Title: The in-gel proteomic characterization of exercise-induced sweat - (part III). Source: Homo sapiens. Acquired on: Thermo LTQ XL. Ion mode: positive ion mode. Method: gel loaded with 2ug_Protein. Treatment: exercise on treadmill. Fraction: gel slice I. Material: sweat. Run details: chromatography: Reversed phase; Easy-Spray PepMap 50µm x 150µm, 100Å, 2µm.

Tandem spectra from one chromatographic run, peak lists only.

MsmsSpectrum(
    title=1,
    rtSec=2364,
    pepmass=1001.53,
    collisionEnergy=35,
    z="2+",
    ions=[
    (571.57,6),
    (572.38,6),
    (594.57,9),
    (684.64,5),
    (685.53,11),
    (702.33,9),
    (707.76,9),
    (758.52,34),
    (759.66,7),
    (773.24,14),
    (798.39,7),
    (820.85,9),
    (829.90,100),
    (845.61,30),
    (846.67,8),
    (887.55,8),
    (932.10,8),
    (932.71,64),
    (933.70,21),
    (934.82,7),
    (935.54,12),
    (944.13,54),
    (944.75,56),
    (983.46,12),
    (984.44,20),
    (1045.68,70),
    (1046.71,23),
    (1070.78,20),
    (1071.85,6),
    (1157.70,9),
    (1158.81,5),
    (1187.86,63),
    (1188.89,25),
    (1300.94,18),
    (1302.03,13),
    (1414.10,9)
]
)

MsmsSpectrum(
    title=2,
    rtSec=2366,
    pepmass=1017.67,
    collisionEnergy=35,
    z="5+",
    ions=[
    (813.02,15),
    (848.25,13),
    (930.56,16),
    (932.27,34),
    (959.52,16),
    (966.10,15),
    (968.09,13),
    (970.37,100),
    (971.37,12),
    (975.94,12),
    (976.99,10),
    (985.34,88),
    (986.31,25),
    (987.37,11),
    (999.40,30),
    (1000.44,22),
    (1058.47,10),
    (1064.31,23),
    (1080.32,15),
    (1100.22,10),
    (1101.74,14),
    (1102.60,11),
    (1124.79,11),
    (1130.83,67),
    (1163.99,21),
    (1170.93,11),
    (1171.64,10),
    (1190.75,10),
    (1204.11,14),
    (1207.89,16),
    (1239.08,20),
    (1242.78,48),
    (1287.52,20),
    (1288.30,11),
    (1293.24,90),
    (1293.86,56)
]
)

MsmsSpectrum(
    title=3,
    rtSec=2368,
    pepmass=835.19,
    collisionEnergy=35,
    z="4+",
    ions=[
    (379.78,13),
    (596.59,18),
    (605.51,22),
    (653.15,21),
    (658.08,11),
    (661.81,14),
    (714.69,19),
    (758.56,60),
    (759.53,44),
    (765.30,100),
    (780.24,41),
    (796.83,13),
    (803.00,52),
    (816.30,16),
    (817.01,20),
    (817.75,27),
    (820.34,12),
    (822.11,94),
    (854.99,21),
    (861.13,12),
    (881.83,19),
    (890.76,13),
    (894.38,13),
    (932.56,23),
    (951.26,28),
    (990.62,12),
    (1003.91,12),
    (1008.81,72),
    (1045.77,21),
    (1065.24,27),
    (1069.21,13),
    (1203.93,25),
    (1247.44,17),
    (1282.13,15),
    (1290.84,27),
    (1291.51,12)
]
)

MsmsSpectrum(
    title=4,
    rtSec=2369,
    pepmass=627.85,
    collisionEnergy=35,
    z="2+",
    ions=[
    (247.16,30),
    (283.14,18),
    (311.13,13),
    (375.28,58),
    (463.81,17),
    (488.23,37),
    (504.96,11),
    (507.08,17),
    (513.94,8),
    (514.63,19),
    (538.53,9),
    (540.45,14),
    (545.34,26),
    (555.18,13),
    (567.20,8),
    (583.29,14),
    (599.56,19),
    (601.51,14),
    (608.56,14),
    (609.24,26),
    (610.19,33),
    (618.90,50),
    (636.28,11),
    (650.96,20),
    (699.19,8),
    (730.70,60),
    (749.46,22),
    (767.46,29),
    (812.73,9),
    (843.80,17),
    (862.53,41),
    (880.49,78),
    (888.14,12),
    (944.73,55),
    (1008.56,100),
    (1107.77,86)
]
)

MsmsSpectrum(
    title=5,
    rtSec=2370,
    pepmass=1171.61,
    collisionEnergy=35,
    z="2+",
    ions=[
    (919.55,7),
    (920.57,11),
    (937.62,25),
    (938.62,14),
    (955.58,13),
    (1019.64,22),
    (1020.69,7),
    (1064.84,5),
    (1092.75,6),
    (1093.35,5),
    (1153.94,9),
    (1305.73,6),
    (1323.76,5),
    (1387.84,100),
    (1388.99,40),
    (1543.78,8),
    (1544.91,6),
    (1644.98,6)
]
)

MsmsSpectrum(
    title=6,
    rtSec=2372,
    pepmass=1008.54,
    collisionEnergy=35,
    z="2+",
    ions=[
    (601.68,22),
    (715.26,10),
    (758.62,41),
    (759.69,14),
    (780.22,21),
    (827.44,10),
    (828.41,17),
    (836.62,84),
    (837.27,72),
    (845.51,42),
    (846.55,11),
    (862.57,10),
    (880.56,11),
    (894.42,15),
    (932.64,100),
    (933.74,31),
    (942.82,19),
    (951.14,84),
    (951.83,99),
    (971.63,73),
    (972.69,28),
    (990.90,33),
    (991.81,26),
    (1045.75,97),
    (1046.78,38),
    (1084.66,44),
    (1085.63,17),
    (1153.85,10),
    (1171.77,18),
    (1201.89,95),
    (1202.97,44),
    (1227.03,12),
    (1240.80,15),
    (1314.93,30),
    (1315.93,19),
    (1427.98,18)
]
)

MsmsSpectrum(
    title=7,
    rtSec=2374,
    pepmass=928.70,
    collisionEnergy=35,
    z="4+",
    ions=[
    (345.24,22),
    (756.17,18),
    (882.53,18),
    (883.24,11),
    (891.65,8),
    (902.29,8),
    (908.66,8),
    (910.50,9),
    (911.55,26),
    (912.43,8),
    (915.79,11),
    (964.68,8),
    (1047.19,9),
    (1066.46,8),
    (1068.45,10),
    (1079.42,17),
    (1096.43,26),
    (1105.33,12),
    (1111.78,10),
    (1117.74,41),
    (1123.49,54),
    (1124.19,23),
    (1145.90,15),
    (1148.73,9),
    (1155.33,62),
    (1161.43,100),
    (1168.16,9),
    (1174.15,12),
    (1180.17,49),
    (1192.92,10),
    (1197.64,16),
    (1198.38,12),
    (1205.73,10),
    (1254.30,24),
    (1254.96,18),
    (1288.72,8)
]
)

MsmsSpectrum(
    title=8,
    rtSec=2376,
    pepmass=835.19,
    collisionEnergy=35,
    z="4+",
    ions=[
    (379.82,17),
    (596.53,18),
    (605.57,23),
    (653.10,23),
    (657.98,10),
    (662.07,14),
    (710.77,11),
    (714.57,14),
    (719.65,12),
    (758.54,53),
    (759.52,31),
    (765.32,84),
    (780.26,44),
    (797.03,16),
    (803.03,52),
    (816.58,17),
    (817.26,20),
    (817.87,27),
    (820.12,18),
    (822.11,100),
    (855.13,21),
    (881.92,19),
    (890.62,14),
    (896.59,10),
    (932.59,24),
    (951.47,21),
    (991.01,17),
    (999.88,10),
    (1008.92,81),
    (1045.70,17),
    (1065.46,29),
    (1069.27,11),
    (1204.10,27),
    (1247.38,14),
    (1290.81,33),
    (1291.46,14)
]
)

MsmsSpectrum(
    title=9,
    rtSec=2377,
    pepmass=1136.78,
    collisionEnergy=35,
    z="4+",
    ions=[
    (1079.61,15),
    (1084.21,29),
    (1107.75,7),
    (1108.72,9),
    (1113.21,15),
    (1113.86,41),
    (1118.66,5),
    (1151.28,4),
    (1180.16,8),
    (1218.55,14),
    (1242.07,21),
    (1260.12,5),
    (1265.79,21),
    (1313.29,7),
    (1319.13,29),
    (1326.27,6),
    (1347.26,5),
    (1352.83,56),
    (1407.25,17),
    (1426.06,30),
    (1426.97,5),
    (1439.28,13),
    (1445.26,100),
    (1446.17,5),
    (1476.11,6),
    (1660.73,6),
    (1661.66,4),
    (1669.73,71),
    (1670.58,24)
]
)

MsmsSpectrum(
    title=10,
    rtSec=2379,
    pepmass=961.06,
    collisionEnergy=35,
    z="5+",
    ions=[
    (653.64,5),
    (746.70,6),
    (903.48,27),
    (911.52,8),
    (1143.86,4),
    (1144.51,10),
    (1148.58,24),
    (1199.29,5),
    (1203.54,12),
    (1204.27,100),
    (1237.10,6),
    (1304.43,7)
]
)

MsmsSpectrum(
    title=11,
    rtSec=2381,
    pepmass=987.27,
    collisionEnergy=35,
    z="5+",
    ions=[
    (848.61,8),
    (911.04,7),
    (911.72,13),
    (928.25,17),
    (931.92,13),
    (932.60,100),
    (960.71,7),
    (967.90,22),
    (968.83,9),
    (975.67,5),
    (1013.44,12),
    (1014.06,9),
    (1051.10,15),
    (1051.78,6),
    (1074.44,9),
    (1076.55,7),
    (1080.46,49),
    (1107.55,9),
    (1113.27,15),
    (1114.00,8),
    (1124.99,11),
    (1156.24,9),
    (1181.16,11),
    (1189.67,13),
    (1190.65,8),
    (1196.81,8),
    (1198.89,24),
    (1200.63,6),
    (1201.29,88),
    (1207.55,22),
    (1208.68,7),
    (1210.70,7),
    (1236.86,14),
    (1242.60,65),
    (1243.29,76),
    (1530.26,6)
]
)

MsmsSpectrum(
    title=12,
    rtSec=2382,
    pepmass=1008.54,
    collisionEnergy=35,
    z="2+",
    ions=[
    (601.71,9),
    (715.00,11),
    (758.60,25),
    (759.73,8),
    (780.03,12),
    (828.45,9),
    (836.66,59),
    (837.29,26),
    (845.64,21),
    (846.56,7),
    (862.43,21),
    (880.47,19),
    (932.65,59),
    (933.79,20),
    (942.90,10),
    (951.51,100),
    (952.35,11),
    (969.77,7),
    (971.59,36),
    (972.72,11),
    (976.54,10),
    (977.48,10),
    (987.29,11),
    (990.46,20),
    (991.49,36),
    (992.25,7),
    (1045.73,52),
    (1046.76,19),
    (1084.68,27),
    (1085.76,11),
    (1171.77,9),
    (1201.92,40),
    (1202.94,18),
    (1227.26,26),
    (1314.88,15),
    (1427.99,8)
]
)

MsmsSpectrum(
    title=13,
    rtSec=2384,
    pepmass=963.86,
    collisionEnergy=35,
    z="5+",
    ions=[
    (653.60,6),
    (746.58,6),
    (902.59,5),
    (903.36,25),
    (911.09,5),
    (911.78,4),
    (938.24,6),
    (946.56,4),
    (1147.54,10),
    (1151.68,8),
    (1152.29,12),
    (1171.12,5),
    (1172.31,5),
    (1204.05,100),
    (1207.56,4),
    (1241.77,4)
]
)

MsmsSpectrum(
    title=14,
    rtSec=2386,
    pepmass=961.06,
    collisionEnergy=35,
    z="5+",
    ions=[
    (746.76,7),
    (903.49,20),
    (911.34,7),
    (1144.24,11),
    (1148.64,21),
    (1203.60,7),
    (1204.25,100),
    (1303.85,4),
    (1304.50,4)
]
)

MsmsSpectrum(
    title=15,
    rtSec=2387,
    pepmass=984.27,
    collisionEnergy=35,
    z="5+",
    ions=[
    (657.46,8),
    (712.09,12),
    (741.74,14),
    (773.23,12),
    (787.44,17),
    (854.76,9),
    (861.97,8),
    (911.42,14),
    (927.75,17),
    (928.53,7),
    (932.41,67),
    (957.14,6),
    (966.59,8),
    (967.58,10),
    (968.32,9),
    (1013.58,18),
    (1080.27,30),
    (1081.03,8),
    (1113.00,7),
    (1113.82,7),
    (1114.62,8),
    (1158.35,17),
    (1159.11,29),
    (1159.90,7),
    (1175.64,7),
    (1176.90,7),
    (1177.82,6),
    (1193.65,16),
    (1197.62,63),
    (1198.72,16),
    (1200.63,6),
    (1216.38,9),
    (1227.42,7),
    (1237.14,17),
    (1242.84,100),
    (1310.70,7)
]
)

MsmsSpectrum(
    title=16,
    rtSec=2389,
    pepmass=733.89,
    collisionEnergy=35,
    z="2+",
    ions=[
    (480.33,5),
    (487.40,7),
    (536.82,7),
    (554.46,7),
    (561.42,5),
    (575.43,18),
    (578.84,8),
    (579.48,11),
    (600.93,5),
    (601.99,5),
    (602.70,6),
    (609.97,8),
    (611.26,8),
    (612.02,8),
    (616.43,10),
    (618.97,32),
    (620.46,13),
    (645.35,6),
    (646.07,5),
    (650.59,17),
    (654.51,20),
    (659.40,46),
    (668.47,100),
    (670.11,5),
    (707.58,6),
    (712.97,5),
    (714.81,12),
    (715.42,16),
    (716.23,15),
    (724.85,5),
    (757.55,7),
    (822.60,5),
    (921.56,15),
    (973.77,8),
    (1034.64,20),
    (1149.81,8)
]
)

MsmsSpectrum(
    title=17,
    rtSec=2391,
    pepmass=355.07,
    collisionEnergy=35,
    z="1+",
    ions=[
    (267.04,100),
    (284.91,17),
    (339.10,4)
]
)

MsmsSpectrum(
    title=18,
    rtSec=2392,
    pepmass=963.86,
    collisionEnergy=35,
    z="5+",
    ions=[
    (746.72,10),
    (903.48,38),
    (911.31,11),
    (1076.67,5),
    (1082.91,4),
    (1147.69,18),
    (1151.93,17),
    (1152.57,11),
    (1155.08,4),
    (1171.55,6),
    (1172.39,5),
    (1204.02,100),
    (1204.68,58),
    (1241.85,6),
    (1270.88,5),
    (1308.92,10)
]
)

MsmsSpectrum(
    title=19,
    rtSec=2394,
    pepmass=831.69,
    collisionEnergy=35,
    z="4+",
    ions=[
    (379.94,20),
    (596.65,22),
    (605.63,18),
    (653.06,17),
    (653.72,16),
    (714.88,13),
    (758.56,46),
    (759.61,38),
    (760.48,23),
    (773.33,42),
    (780.37,24),
    (781.28,15),
    (797.82,18),
    (798.65,18),
    (814.36,38),
    (815.49,12),
    (816.43,16),
    (817.29,26),
    (818.70,100),
    (845.66,13),
    (881.86,20),
    (882.81,19),
    (932.71,13),
    (944.27,16),
    (948.04,13),
    (1001.67,49),
    (1002.28,55),
    (1008.93,25),
    (1045.73,12),
    (1058.47,44),
    (1060.84,16),
    (1069.72,15),
    (1108.88,16),
    (1240.74,12),
    (1282.79,16),
    (1283.84,19)
]
)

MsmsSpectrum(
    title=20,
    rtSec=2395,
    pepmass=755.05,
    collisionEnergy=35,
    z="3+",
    ions=[
    (650.99,13),
    (693.97,8),
    (730.82,6),
    (975.96,100),
    (1031.18,9),
    (1031.79,7),
    (1040.40,43)
]
)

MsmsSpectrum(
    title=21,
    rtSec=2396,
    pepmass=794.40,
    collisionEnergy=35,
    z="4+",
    ions=[
    (321.79,10),
    (359.31,16),
    (430.43,17),
    (477.50,9),
    (642.46,90),
    (643.48,16),
    (664.74,15),
    (696.45,40),
    (702.53,9),
    (708.19,8),
    (730.95,22),
    (735.52,89),
    (757.49,55),
    (758.76,12),
    (773.33,100),
    (775.70,10),
    (776.55,19),
    (777.44,23),
    (801.10,11),
    (806.98,17),
    (839.41,47),
    (845.35,82),
    (858.53,44),
    (864.77,9),
    (910.18,11),
    (939.77,73),
    (946.34,26),
    (953.57,10),
    (971.63,24),
    (987.58,16),
    (988.21,13),
    (996.67,17),
    (1053.20,56),
    (1053.88,21),
    (1103.00,88),
    (1267.64,39)
]
)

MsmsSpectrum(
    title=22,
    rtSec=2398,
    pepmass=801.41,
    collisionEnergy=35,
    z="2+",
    ions=[
    (357.40,22),
    (470.48,23),
    (604.74,13),
    (671.60,26),
    (679.09,12),
    (686.82,13),
    (696.73,20),
    (723.88,13),
    (729.07,22),
    (736.08,13),
    (743.71,17),
    (744.69,11),
    (746.48,14),
    (752.64,11),
    (758.20,15),
    (762.75,11),
    (772.59,41),
    (773.53,14),
    (778.19,12),
    (780.44,16),
    (782.13,22),
    (783.36,100),
    (788.88,18),
    (789.70,13),
    (840.57,12),
    (879.92,14),
    (894.07,13),
    (911.19,12),
    (932.73,11),
    (960.52,19),
    (979.74,35),
    (1008.86,24),
    (1053.23,13),
    (1132.67,43),
    (1204.78,12),
    (1245.51,72)
]
)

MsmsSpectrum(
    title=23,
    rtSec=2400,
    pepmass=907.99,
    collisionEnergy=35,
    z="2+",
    ions=[
    (560.35,5),
    (629.26,4),
    (647.31,6),
    (673.29,6),
    (699.43,8),
    (742.48,10),
    (760.39,27),
    (761.44,6),
    (778.41,12),
    (1037.65,100),
    (1038.68,29),
    (1150.78,7),
    (1237.79,5),
    (1324.81,12),
    (1325.95,4)
]
)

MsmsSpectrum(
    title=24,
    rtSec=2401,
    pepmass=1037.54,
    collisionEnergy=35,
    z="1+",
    ions=[
    (339.31,8),
    (424.27,9),
    (467.29,10),
    (536.36,8),
    (553.28,9),
    (554.44,8),
    (569.29,8),
    (571.39,28),
    (596.40,7),
    (597.29,7),
    (614.44,16),
    (642.61,8),
    (647.42,8),
    (664.41,17),
    (682.45,10),
    (683.47,9),
    (699.47,44),
    (711.41,29),
    (716.31,13),
    (728.52,25),
    (792.66,7),
    (809.70,18),
    (810.55,45),
    (827.58,11),
    (846.65,7),
    (856.61,12),
    (863.60,11),
    (873.60,16),
    (874.50,28),
    (891.56,56),
    (909.50,24),
    (940.58,8),
    (950.58,11),
    (1002.65,13),
    (1019.66,66),
    (1020.61,100)
]
)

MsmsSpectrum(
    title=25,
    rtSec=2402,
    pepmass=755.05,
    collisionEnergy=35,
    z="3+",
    ions=[
    (650.97,10),
    (694.03,6),
    (731.43,4),
    (975.91,100),
    (1031.48,16),
    (1040.41,40)
]
)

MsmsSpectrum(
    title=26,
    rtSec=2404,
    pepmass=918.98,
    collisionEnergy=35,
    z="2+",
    ions=[
    (674.18,9),
    (721.59,10),
    (730.81,18),
    (742.49,7),
    (772.52,14),
    (787.29,28),
    (800.48,15),
    (855.20,7),
    (897.01,16),
    (897.76,14),
    (900.87,10),
    (901.77,16),
    (904.41,7),
    (931.62,9),
    (1037.69,22),
    (1038.71,10),
    (1041.68,7),
    (1042.70,12),
    (1059.12,7),
    (1059.75,100),
    (1060.77,44),
    (1138.76,7),
    (1172.75,13),
    (1173.76,9),
    (1259.77,21),
    (1260.93,10),
    (1266.75,7),
    (1329.86,10),
    (1346.88,57),
    (1347.91,32),
    (1413.94,9),
    (1459.90,11),
    (1460.90,8),
    (1527.94,11),
    (1528.99,8),
    (1690.98,7)
]
)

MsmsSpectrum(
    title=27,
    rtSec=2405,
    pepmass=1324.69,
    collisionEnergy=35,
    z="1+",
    ions=[
    (571.31,8),
    (664.32,5),
    (699.51,13),
    (711.51,5),
    (728.52,7),
    (810.55,12),
    (874.54,6),
    (891.56,13),
    (1019.84,12),
    (1020.76,17),
    (1037.63,100),
    (1143.83,4),
    (1150.84,12),
    (1160.80,6),
    (1178.90,5),
    (1288.91,6),
    (1305.89,10),
    (1306.75,18),
    (1307.72,24)
]
)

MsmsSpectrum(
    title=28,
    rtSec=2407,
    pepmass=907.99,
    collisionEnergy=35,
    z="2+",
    ions=[
    (560.25,5),
    (629.30,4),
    (647.51,5),
    (673.41,5),
    (699.39,7),
    (742.44,10),
    (760.37,23),
    (778.46,10),
    (1037.67,100),
    (1150.71,7),
    (1237.78,6),
    (1324.87,14)
]
)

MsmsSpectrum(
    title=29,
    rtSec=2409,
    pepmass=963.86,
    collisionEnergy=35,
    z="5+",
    ions=[
    (746.71,6),
    (903.41,24),
    (911.02,4),
    (911.80,6),
    (946.90,4),
    (1083.23,4),
    (1147.59,9),
    (1152.14,15),
    (1171.74,5),
    (1204.23,100),
    (1308.83,6)
]
)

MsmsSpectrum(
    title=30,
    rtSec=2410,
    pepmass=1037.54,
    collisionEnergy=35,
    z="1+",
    ions=[
    (339.32,13),
    (424.46,14),
    (536.41,11),
    (553.23,12),
    (554.40,9),
    (569.39,11),
    (571.48,38),
    (596.60,9),
    (614.34,23),
    (642.59,12),
    (647.47,10),
    (664.55,23),
    (682.47,13),
    (699.52,55),
    (711.40,36),
    (716.36,18),
    (728.51,33),
    (793.51,12),
    (809.46,17),
    (810.59,59),
    (827.68,14),
    (829.29,10),
    (846.63,12),
    (856.60,15),
    (857.55,13),
    (863.65,10),
    (873.72,28),
    (874.66,27),
    (891.57,65),
    (909.59,38),
    (940.62,13),
    (950.56,12),
    (1002.72,13),
    (1019.07,11),
    (1019.89,99),
    (1020.81,100)
]
)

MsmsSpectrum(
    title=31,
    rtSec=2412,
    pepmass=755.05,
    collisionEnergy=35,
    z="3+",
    ions=[
    (651.07,12),
    (694.03,7),
    (730.81,5),
    (975.92,100),
    (1031.38,15),
    (1040.12,22),
    (1040.74,18)
]
)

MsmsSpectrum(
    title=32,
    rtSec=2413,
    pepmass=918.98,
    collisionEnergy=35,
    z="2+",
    ions=[
    (378.28,9),
    (560.19,8),
    (647.24,7),
    (673.57,7),
    (721.46,10),
    (730.44,14),
    (731.22,7),
    (772.61,13),
    (787.16,15),
    (800.50,14),
    (886.20,6),
    (888.48,9),
    (895.56,8),
    (897.07,14),
    (897.75,9),
    (900.60,11),
    (901.54,20),
    (904.20,7),
    (931.60,10),
    (1037.74,17),
    (1041.90,7),
    (1042.79,10),
    (1059.72,100),
    (1060.77,26),
    (1172.77,11),
    (1173.88,7),
    (1259.92,18),
    (1266.74,10),
    (1329.94,7),
    (1346.85,56),
    (1347.94,16),
    (1413.82,7),
    (1459.99,14),
    (1527.93,12),
    (1528.99,8),
    (1690.97,9)
]
)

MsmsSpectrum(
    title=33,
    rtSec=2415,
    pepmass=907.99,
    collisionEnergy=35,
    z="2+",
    ions=[
    (560.26,5),
    (629.25,4),
    (647.48,5),
    (673.29,6),
    (699.44,8),
    (742.42,12),
    (760.42,27),
    (761.55,5),
    (778.43,13),
    (890.46,4),
    (1037.07,6),
    (1037.68,100),
    (1038.79,27),
    (1150.76,7),
    (1237.77,6),
    (1324.84,13)
]
)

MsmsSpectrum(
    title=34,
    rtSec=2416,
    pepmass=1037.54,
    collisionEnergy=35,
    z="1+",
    ions=[
    (339.19,8),
    (424.40,8),
    (467.44,8),
    (536.35,7),
    (553.28,9),
    (554.33,9),
    (569.24,8),
    (571.39,22),
    (614.52,14),
    (642.40,7),
    (664.33,23),
    (681.42,5),
    (682.39,8),
    (683.43,7),
    (699.58,31),
    (710.66,12),
    (711.44,25),
    (716.27,15),
    (728.47,23),
    (792.47,5),
    (809.47,10),
    (810.61,43),
    (827.59,10),
    (829.37,6),
    (857.56,8),
    (863.64,8),
    (873.44,9),
    (874.40,26),
    (891.54,48),
    (909.51,18),
    (940.64,8),
    (950.42,8),
    (1002.43,14),
    (1018.29,5),
    (1019.65,65),
    (1020.71,100)
]
)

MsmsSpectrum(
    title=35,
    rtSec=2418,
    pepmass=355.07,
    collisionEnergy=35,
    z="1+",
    ions=[
    (267.03,100),
    (284.92,16),
    (337.12,4),
    (339.15,5)
]
)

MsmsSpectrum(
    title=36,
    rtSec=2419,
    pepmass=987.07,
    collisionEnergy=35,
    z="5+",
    ions=[
    (848.17,9),
    (911.12,9),
    (927.90,23),
    (932.45,83),
    (933.45,6),
    (946.89,7),
    (967.55,14),
    (968.36,14),
    (969.45,8),
    (975.59,8),
    (1013.50,10),
    (1014.15,8),
    (1051.44,17),
    (1074.56,8),
    (1076.39,10),
    (1079.86,11),
    (1080.51,34),
    (1094.70,6),
    (1113.13,18),
    (1114.02,6),
    (1150.29,7),
    (1172.78,6),
    (1180.85,10),
    (1189.56,8),
    (1190.50,10),
    (1196.40,8),
    (1197.12,7),
    (1198.84,14),
    (1201.17,100),
    (1204.77,9),
    (1207.51,16),
    (1208.54,12),
    (1236.53,11),
    (1237.30,10),
    (1242.45,33),
    (1243.08,88)
]
)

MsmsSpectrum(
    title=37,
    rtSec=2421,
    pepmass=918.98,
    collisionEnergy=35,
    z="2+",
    ions=[
    (378.15,6),
    (629.32,6),
    (647.55,6),
    (721.40,7),
    (730.62,9),
    (760.48,7),
    (772.68,13),
    (787.10,17),
    (800.58,22),
    (845.96,7),
    (846.63,6),
    (886.58,7),
    (888.88,7),
    (897.27,24),
    (900.85,17),
    (901.73,17),
    (904.26,6),
    (931.70,16),
    (1037.66,17),
    (1038.59,7),
    (1041.72,8),
    (1042.71,15),
    (1059.73,100),
    (1060.72,24),
    (1138.71,10),
    (1172.90,15),
    (1218.74,7),
    (1259.82,17),
    (1266.79,6),
    (1346.77,49),
    (1347.90,16),
    (1413.78,8),
    (1460.04,11),
    (1527.95,11),
    (1528.98,10),
    (1691.12,10)
]
)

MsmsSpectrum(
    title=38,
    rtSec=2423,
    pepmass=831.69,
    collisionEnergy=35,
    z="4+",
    ions=[
    (379.81,17),
    (596.83,17),
    (605.64,20),
    (653.63,13),
    (758.56,33),
    (759.69,32),
    (760.61,17),
    (773.10,38),
    (773.74,19),
    (780.43,20),
    (797.57,12),
    (798.53,23),
    (812.37,12),
    (813.68,16),
    (814.56,28),
    (815.94,26),
    (816.84,21),
    (818.20,44),
    (818.94,72),
    (820.52,13),
    (932.70,18),
    (944.51,23),
    (947.70,13),
    (1000.59,12),
    (1001.95,100),
    (1002.88,13),
    (1009.69,13),
    (1033.74,13),
    (1045.63,13),
    (1058.23,25),
    (1059.04,17),
    (1060.80,15),
    (1069.16,21),
    (1108.75,13),
    (1283.80,16),
    (1284.43,12)
]
)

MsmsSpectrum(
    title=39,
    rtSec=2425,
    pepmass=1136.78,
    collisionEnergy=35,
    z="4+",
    ions=[
    (1074.99,5),
    (1079.76,11),
    (1084.20,17),
    (1104.49,5),
    (1105.61,4),
    (1108.37,4),
    (1110.18,5),
    (1113.23,7),
    (1113.95,20),
    (1119.22,7),
    (1180.52,7),
    (1218.07,10),
    (1218.82,8),
    (1242.16,10),
    (1243.29,6),
    (1265.88,7),
    (1319.09,20),
    (1326.07,6),
    (1347.05,5),
    (1352.89,33),
    (1353.85,5),
    (1407.16,4),
    (1426.05,15),
    (1427.09,5),
    (1434.17,4),
    (1439.53,18),
    (1440.67,4),
    (1445.27,100),
    (1478.57,7),
    (1669.81,34),
    (1670.47,13)
]
)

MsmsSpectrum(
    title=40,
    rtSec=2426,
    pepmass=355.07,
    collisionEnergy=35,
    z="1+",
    ions=[
    (267.03,100),
    (284.86,16),
    (336.90,7),
    (339.19,4)
]
)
